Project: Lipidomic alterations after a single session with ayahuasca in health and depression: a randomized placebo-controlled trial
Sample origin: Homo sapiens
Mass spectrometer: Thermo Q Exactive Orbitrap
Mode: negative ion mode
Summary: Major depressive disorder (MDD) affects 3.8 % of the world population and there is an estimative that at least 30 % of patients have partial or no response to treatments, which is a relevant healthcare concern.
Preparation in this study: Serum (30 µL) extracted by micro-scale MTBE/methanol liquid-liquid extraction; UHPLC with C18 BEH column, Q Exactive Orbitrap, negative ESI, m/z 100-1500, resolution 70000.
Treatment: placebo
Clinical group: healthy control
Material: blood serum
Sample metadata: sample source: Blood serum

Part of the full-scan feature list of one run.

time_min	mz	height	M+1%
0.82	508.812	3.0e5	-
0.82	430.835	2.3e5	-
0.82	406.936	2.1e5	-
0.82	519.240	1.8e5	-
0.82	230.916	1.8e5	-
0.82	393.905	1.7e5	-
0.82	448.846	1.6e5	-
0.82	159.102	1.2e5	-
0.82	372.886	1.1e5	-
0.82	319.034	9.9e4	-
0.83	117.056	1.7e5	-
0.83	131.071	1.6e5	-
0.83	251.998	1.6e5	-
0.83	149.061	1.5e5	-
0.83	186.113	1.1e5	-
0.83	142.910	1.1e5	-
0.83	362.982	9.8e4	-
0.84	141.011	4.1e5	-
0.84	282.948	2.0e5	-
0.84	209.082	9.6e4	-
0.85	144.028	2.0e5	-
0.85	125.900	1.6e5	-
0.85	173.118	1.4e5	-
0.85	103.040	1.3e5	-
0.85	218.963	9.9e4	-
0.87	209.969	4.4e5	-
0.87	140.972	2.4e5	-
0.87	309.171	1.6e5	-
0.87	146.972	1.5e5	-
0.87	311.140	1.4e5	-
0.87	190.894	1.0e5	-
0.87	396.146	7.3e4	-
0.88	242.176	2.6e5	-
0.88	146.046	2.5e5	-
0.88	146.960	1.4e5	-
0.88	449.150	1.3e5	-
0.88	500.916	1.2e5	-
0.88	351.134	1.1e5	-
0.88	163.076	9.2e4	-
0.88	145.087	9.2e4	-
0.88	463.012	7.6e4	-
0.89	375.179	4.8e5	19
0.89	269.131	4.6e5	-
0.89	236.105	4.3e5	-
0.89	418.967	2.1e5	-
0.89	221.154	2.1e5	-
0.89	378.153	1.8e5	-
0.89	195.139	1.4e5	-
0.89	447.134	1.1e5	-
0.89	165.092	1.0e5	-
0.89	146.970	1.0e5	-
0.89	220.146	9.2e4	-
0.89	263.013	8.3e4	-
0.89	449.097	7.4e4	-
0.89	225.113	7.2e4	-
0.90	174.002	3.3e5	-
0.90	146.983	1.6e5	-
0.90	249.150	8.5e4	-
0.90	229.155	7.5e4	-
0.92	239.129	3.4e5	-
0.92	151.026	3.1e5	-
0.92	243.171	1.6e5	-
0.92	187.134	1.1e5	-
0.92	263.140	1.1e5	-
0.92	277.156	7.9e4	-
0.93	262.990	1.4e5	-
0.93	125.900	1.3e5	-
0.93	339.290	7.5e4	-
0.93	357.975	7.3e4	-
0.94	171.027	3.7e5	-
0.94	316.924	1.7e5	-
0.94	496.890	1.6e5	-
0.94	156.951	1.1e5	-
0.94	340.966	7.7e4	-
0.94	327.000	7.6e4	-
0.95	101.024	4.8e5	-
0.95	141.061	2.4e5	-
0.95	209.004	1.8e5	-
0.95	374.948	9.1e4	-
0.95	201.124	8.6e4	-
0.95	616.823	7.8e4	-
0.95	214.833	7.5e4	-
0.96	199.038	4.6e5	-
0.96	131.035	2.6e5	-
0.96	224.023	2.5e5	-
0.96	149.045	2.4e5	-
0.96	279.039	2.3e5	-
0.96	321.080	2.1e5	-
0.96	163.061	2.1e5	-
0.96	243.062	2.0e5	-
0.96	478.934	1.8e5	-
0.96	187.109	1.8e5	-
0.96	181.009	1.5e5	-
0.96	293.049	1.4e5	-
0.96	225.062	1.3e5	-
0.96	267.073	1.1e5	-
0.96	298.990	9.9e4	-
0.96	172.950	9.4e4	-
0.96	257.052	9.3e4	-
0.96	125.024	9.3e4	-
0.96	212.835	8.1e4	-
0.96	400.146	7.6e4	-
0.96	116.935	7.3e4	-
0.98	124.007	4.0e5	-
0.98	358.945	2.4e5	-
0.98	263.018	2.0e5	-
0.98	291.008	1.7e5	-
0.98	213.026	1.6e5	-
0.98	201.035	1.3e5	-
0.98	440.949	1.2e5	-
0.98	306.058	1.2e5	-
0.98	469.029	1.2e5	-
0.98	373.010	1.1e5	-
0.98	352.929	9.3e4	-
0.98	467.286	8.0e4	-
0.99	221.067	1.7e5	-
0.99	297.008	1.2e5	-
0.99	125.043	1.2e5	-
0.99	352.949	1.1e5	-
0.99	597.255	1.1e5	-
0.99	137.025	1.0e5	-
0.99	241.181	1.0e5	-
0.99	209.067	1.0e5	-
0.99	195.087	8.8e4	-
0.99	192.958	7.4e4	-
1.00	135.031	2.1e5	-
1.00	666.060	1.6e5	43
1.00	467.192	1.6e5	-
1.00	169.123	1.3e5	-
1.00	277.181	1.3e5	-
1.00	125.900	1.2e5	-
1.00	300.009	8.0e4	-
1.00	116.080	7.8e4	-
1.00	217.108	7.8e4	-
1.00	474.908	7.4e4	-
1.01	418.913	2.7e5	17
1.01	433.208	1.2e5	-
1.01	388.030	7.8e4	-
1.03	217.048	2.5e5	-
1.03	309.174	2.3e5	-
1.03	181.072	2.1e5	-
1.03	136.017	1.3e5	-
1.03	287.044	8.2e4	-
1.03	199.053	7.7e4	-
1.03	337.964	7.5e4	-
1.03	219.045	7.4e4	-
1.04	151.040	3.6e5	-
1.04	140.973	2.1e5	-
1.04	141.063	1.9e5	-
1.04	517.205	8.9e4	-
1.04	283.119	7.8e4	-
1.04	213.056	7.6e4	-
1.05	421.187	4.8e5	26
1.05	274.972	4.6e5	-
1.05	277.108	3.1e5	-
1.05	375.181	2.8e5	28
1.05	474.854	2.1e5	-
1.05	357.156	1.8e5	-
1.05	333.111	1.3e5	-
1.05	371.170	7.8e4	-
1.06	297.134	3.1e5	26
1.06	393.171	9.7e4	-
1.06	227.129	9.3e4	-
1.06	275.971	9.2e4	-
1.06	401.218	8.7e4	-
1.08	480.187	3.2e5	26
1.08	141.061	2.2e5	-
1.08	514.324	1.8e5	-
1.08	353.200	1.6e5	-
1.08	262.070	1.3e5	-
1.08	345.015	9.3e4	-
1.08	378.058	8.8e4	-
1.08	436.858	8.6e4	-
1.08	183.139	8.6e4	-
1.08	172.964	8.4e4	-
1.08	139.077	7.7e4	-
1.08	389.182	7.5e4	-
1.08	265.044	7.5e4	-
1.09	112.052	1.6e5	-
1.09	487.306	1.5e5	-
1.09	146.960	1.3e5	-
1.09	463.197	1.3e5	-
1.09	449.098	9.8e4	-
1.09	387.202	8.7e4	-
1.10	216.004	2.0e5	-
1.10	375.166	1.0e5	-
1.10	397.225	7.6e4	-
1.10	146.918	7.5e4	-
1.11	334.993	1.2e5	-
1.11	396.146	1.1e5	-
1.11	285.086	1.1e5	-
1.11	263.013	7.4e4	-
1.12	141.011	4.5e5	-
1.12	796.355	2.4e5	50
1.12	158.061	9.8e4	-
1.12	214.969	7.4e4	-
1.12	182.989	7.3e4	-
1.12	231.087	7.3e4	-
1.14	491.229	1.6e5	-
1.15	519.223	4.2e5	23
1.15	212.090	4.2e5	-
1.15	769.336	1.5e5	-
1.15	246.075	1.4e5	-
1.15	294.093	7.8e4	-
1.16	231.943	8.9e4	-
1.17	198.075	2.3e5	-
1.17	170.043	1.2e5	-
1.17	176.984	7.4e4	-
1.19	835.392	2.2e5	42
1.19	144.028	1.9e5	-
1.19	186.113	1.1e5	-
1.19	165.019	8.2e4	-
1.20	141.062	1.9e5	-
1.20	196.059	1.8e5	-
1.20	197.155	1.8e5	-
1.20	359.171	1.1e5	-
1.20	239.096	8.2e4	-
1.21	219.106	4.5e5	-
1.21	227.065	2.9e5	-
1.21	407.187	9.0e4	-
1.21	838.364	7.3e4	-
1.22	270.926	7.4e4	-
1.24	315.927	4.0e5	-
1.24	125.900	1.3e5	-
1.24	127.051	1.1e5	-
1.24	410.162	1.0e5	-
1.25	445.187	4.3e5	27
1.25	203.020	2.2e5	-
1.25	375.894	2.1e5	-
1.26	189.013	1.6e5	-
1.26	477.249	1.2e5	-
1.27	722.318	3.5e5	45
1.27	695.299	1.8e5	40
1.27	123.056	7.5e4	-
1.28	128.035	8.6e4	-
1.30	140.972	2.1e5	-
1.30	356.976	1.2e5	-
1.30	223.170	9.9e4	-
1.30	331.176	8.5e4	-
1.30	146.918	8.0e4	-
1.31	758.046	3.6e5	29
1.31	755.072	1.6e5	-
1.31	736.138	1.3e5	41
1.31	376.944	8.2e4	-
1.31	519.260	8.1e4	-
1.31	253.144	7.9e4	-
1.33	141.011	3.8e5	-
1.33	307.993	1.8e5	-
1.33	125.900	1.0e5	-
1.33	406.936	7.5e4	-
1.35	146.960	1.4e5	-
1.36	203.028	1.4e5	-
1.36	293.945	9.3e4	-
1.36	141.028	8.8e4	-
1.37	144.028	2.4e5	-
1.37	374.920	7.5e4	-
1.37	434.886	7.4e4	-
1.38	278.000	3.1e5	-
1.38	761.354	1.6e5	67
1.38	146.971	1.3e5	-
1.39	412.905	1.8e5	-
1.39	352.938	1.3e5	-
1.41	270.935	2.1e5	-
1.41	238.994	2.0e5	-
1.41	403.000	1.2e5	-
1.41	172.965	9.7e4	-
1.41	764.328	9.6e4	-
1.41	171.020	8.3e4	-
1.42	320.997	2.9e5	-
1.42	330.902	2.0e5	-
1.42	146.972	1.7e5	-
1.42	625.163	8.8e4	-
1.42	408.879	8.6e4	-
1.42	450.835	7.8e4	-
1.42	494.908	7.6e4	-
1.43	142.975	1.2e5	-
1.43	231.087	7.4e4	-
1.43	434.941	7.4e4	-
1.44	689.176	1.4e5	-
1.44	430.861	1.2e5	-
1.44	118.051	9.6e4	-
1.44	125.900	9.4e4	-
1.46	654.808	9.7e4	-
1.46	512.864	7.4e4	-
1.47	214.969	8.2e4	-
1.48	144.028	2.2e5	-
1.49	146.960	1.6e5	-
1.49	753.189	1.4e5	-
1.49	162.940	1.3e5	-
1.51	314.873	9.0e4	-
1.51	231.943	7.5e4	-
1.52	987.090	8.5e4	-
1.52	147.013	7.6e4	-
1.52	817.201	7.3e4	-
1.56	469.140	4.1e5	22
1.56	225.186	3.5e5	18
1.56	144.028	1.9e5	-
1.56	499.171	1.6e5	-
1.56	172.950	8.2e4	-
1.57	431.183	1.9e5	-
1.57	125.900	1.0e5	-
1.58	293.125	4.8e5	-
1.59	188.897	1.9e5	-
1.59	172.966	9.8e4	-
1.59	234.102	8.9e4	-
1.59	290.906	7.9e4	-
1.61	190.895	1.2e5	-
1.61	451.875	8.6e4	-
1.61	494.828	8.4e4	-
1.61	227.092	7.4e4	-
1.62	412.874	7.3e4	-
1.63	141.063	1.5e5	-
1.64	575.286	1.2e5	-
1.65	183.033	1.0e5	-
1.67	392.906	3.1e5	-
1.67	144.028	1.7e5	-
1.68	434.861	3.5e5	-
1.68	251.148	8.7e4	-
1.68	436.858	8.4e4	-
1.70	147.963	1.9e5	-
1.70	372.865	1.0e5	-
1.70	364.928	9.1e4	-
1.70	172.950	7.8e4	-
1.70	194.906	7.6e4	-
1.70	131.035	7.3e4	-
1.72	130.992	1.1e5	-
1.72	442.866	1.1e5	-
1.72	417.322	9.0e4	-
1.72	183.005	8.5e4	-
1.72	519.240	7.3e4	-
1.73	371.868	1.6e5	-
1.73	140.973	1.5e5	-
1.73	220.119	8.0e4	-
1.74	336.894	1.0e5	-
1.74	236.992	1.0e5	-
1.75	300.912	1.0e5	-
1.77	217.039	9.5e4	-
1.78	312.899	2.3e5	17
1.78	294.888	1.9e5	-
1.78	295.920	1.5e5	-
1.78	211.931	7.6e4	-
1.79	125.900	1.1e5	-
1.79	435.861	1.1e5	-
1.79	365.888	1.0e5	-
1.79	537.262	9.9e4	-
1.79	259.119	7.9e4	-
1.80	293.891	2.9e5	-
1.80	334.896	2.1e5	-
1.80	332.884	1.4e5	-
1.80	376.891	1.2e5	-
1.80	564.281	9.4e4	-
1.80	155.108	8.0e4	-
1.80	448.846	7.7e4	-
1.80	817.201	7.5e4	-
1.80	147.014	7.5e4	-
1.81	346.878	2.6e5	27
1.81	546.259	1.9e5	-
1.81	469.885	1.8e5	-
1.81	373.897	1.6e5	-
1.81	512.838	1.2e5	-
1.81	352.929	8.4e4	-
1.81	470.828	7.7e4	-
1.83	572.805	1.2e5	-
1.84	274.879	8.5e4	-
1.84	451.875	8.3e4	-
1.86	227.129	7.4e4	-
1.88	148.970	3.6e5	-
1.89	396.876	1.4e5	-
1.90	336.910	4.6e5	17
1.90	141.063	4.5e5	-
1.90	238.994	1.5e5	-
1.90	254.906	1.2e5	-
1.90	327.000	1.2e5	-
1.90	366.993	9.3e4	-
1.91	200.945	4.2e5	-
1.91	129.976	3.4e5	-
1.91	582.919	2.6e5	-
1.91	390.000	1.5e5	-
1.91	297.008	1.4e5	-
1.91	301.217	1.3e5	-
1.91	282.975	1.2e5	-
1.91	198.975	1.2e5	-
1.91	171.027	1.1e5	-
1.91	448.996	8.2e4	-
1.91	111.020	7.8e4	-
1.93	427.018	5.0e5	-
1.93	463.012	5.0e5	21
1.93	263.012	4.7e5	-
1.93	485.003	4.5e5	-
1.93	282.948	3.8e5	-
1.93	444.985	3.6e5	-
1.93	280.979	3.4e5	-
1.93	255.960	3.2e5	-
1.93	619.019	3.0e5	-
1.93	181.009	2.7e5	-
1.93	582.973	2.7e5	-
1.93	118.970	2.7e5	-
1.93	567.006	2.5e5	-
1.93	545.015	2.3e5	-
1.93	509.022	2.3e5	-
